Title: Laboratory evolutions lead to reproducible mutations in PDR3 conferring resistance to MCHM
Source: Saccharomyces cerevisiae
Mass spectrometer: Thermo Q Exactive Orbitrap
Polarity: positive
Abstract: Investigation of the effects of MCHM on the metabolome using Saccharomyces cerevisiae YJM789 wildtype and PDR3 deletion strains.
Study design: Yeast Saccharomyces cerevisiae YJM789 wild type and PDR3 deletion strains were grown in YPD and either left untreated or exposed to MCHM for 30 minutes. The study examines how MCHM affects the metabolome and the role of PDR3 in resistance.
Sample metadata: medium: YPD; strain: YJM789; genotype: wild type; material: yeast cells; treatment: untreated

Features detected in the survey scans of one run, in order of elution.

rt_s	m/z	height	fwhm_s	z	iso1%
80	136.048	2.0e6	5	-	-
80	145.076	1.2e6	4	1	10
80	307.033	1.0e6	4	-	-
80	125.071	5.6e5	10	-	-
80	302.150	5.2e5	3	-	-
80	110.522	4.7e5	9	-	-
80	194.118	4.7e5	9	-	-
80	169.097	4.4e5	3	-	-
80	160.525	3.0e5	10	-	-
80	152.022	3.0e5	5	-	-
80	326.208	2.7e5	5	-	-
80	456.368	2.3e5	7	-	-
80	181.098	2.2e5	7	-	-
80	210.113	2.1e5	6	-	-
80	369.214	2.0e5	3	-	-
80	213.149	1.9e5	13	-	-
80	61.049	1.6e5	14	-	-
80	83.052	1.4e5	14	-	-
80	425.215	1.4e5	17	-	-
81	137.065	1.5e6	3	-	-
81	127.098	8.8e5	7	-	-
81	302.172	8.7e5	3	-	-
81	395.203	7.5e5	4	-	-
81	267.145	6.8e5	4	-	-
81	324.153	6.7e5	2	-	-
81	134.045	6.6e5	18	-	-
81	113.518	6.4e5	15	-	-
81	98.985	5.6e5	17	-	-
81	67.026	5.4e5	2	-	-
81	130.534	4.9e5	13	-	-
81	504.213	4.5e5	3	-	-
81	183.087	4.2e5	3	-	-
81	159.025	3.5e5	6	-	-
81	126.067	3.2e5	5	-	-
81	114.517	3.2e5	18	-	-
81	160.026	2.9e5	9	-	-
81	90.056	2.9e5	26	-	-
81	57.034	2.7e5	5	-	-
81	175.119	1.9e5	4	-	-
81	391.284	1.8e5	17	-	-
81	213.983	1.8e5	15	-	-
81	114.055	1.7e5	9	-	-
81	153.114	1.4e5	5	-	-
82	381.187	1.2e6	3	-	-
82	130.050	1.2e6	19	-	-
82	289.139	7.8e5	2	-	-
82	89.507	7.8e5	8	-	-
82	148.061	6.8e5	21	-	-
82	140.011	5.6e5	10	-	-
82	154.990	4.5e5	8	-	-
82	98.513	4.3e5	12	-	-
82	109.023	4.2e5	13	-	-
82	180.539	4.1e5	7	-	-
82	145.108	3.8e5	5	-	-
82	272.160	3.3e5	4	-	-
82	179.539	2.7e5	5	-	-
82	172.957	2.4e5	14	-	-
82	548.403	2.2e5	26	-	-
82	185.989	1.8e5	5	-	-
82	279.170	1.8e6	4	-	-
82	244.177	7.5e5	4	-	-
82	177.135	5.8e5	6	-	-
82	115.076	3.8e5	24	-	-
82	173.092	1.7e5	10	-	-
82	158.118	1.4e5	6	-	-
83	229.166	2.4e6	6	-	-
83	319.060	2.0e6	3	-	-
83	219.207	1.2e6	3	-	-
83	236.163	7.1e5	3	-	-
83	274.140	5.4e5	4	-	-
83	248.174	5.3e5	6	-	-
83	221.186	4.8e5	3	-	-
83	245.161	4.3e5	5	-	-
83	191.151	2.9e5	4	-	-
83	171.077	2.1e5	6	-	-
84	306.081	1.6e6	3	-	-
84	83.059	7.5e5	7	-	-
84	638.315	7.2e5	3	-	-
84	262.188	1.8e5	14	-	-
85	166.073	2.5e6	3	-	-
85	325.113	1.4e6	3	-	-
85	145.050	1.2e6	3	-	-
85	204.087	1.1e6	3	-	-
85	85.029	8.5e5	3	-	-
85	322.055	8.1e5	3	-	-
85	158.060	7.6e5	9	-	-
85	190.108	6.6e5	3	-	-
85	219.077	6.5e5	5	-	-
85	198.097	6.5e5	2	-	-
85	318.182	6.0e5	3	-	-
85	157.046	5.7e5	6	-	-
85	110.522	5.5e5	6	-	-
85	155.082	5.4e5	5	-	-
85	342.239	4.6e5	3	-	-
85	743.213	4.3e5	6	-	-
85	232.143	3.2e5	6	-	-
85	97.029	2.8e5	5	-	-
85	83.072	2.3e5	12	-	-
86	127.039	7.1e5	6	-	-
86	351.176	2.4e6	4	-	-
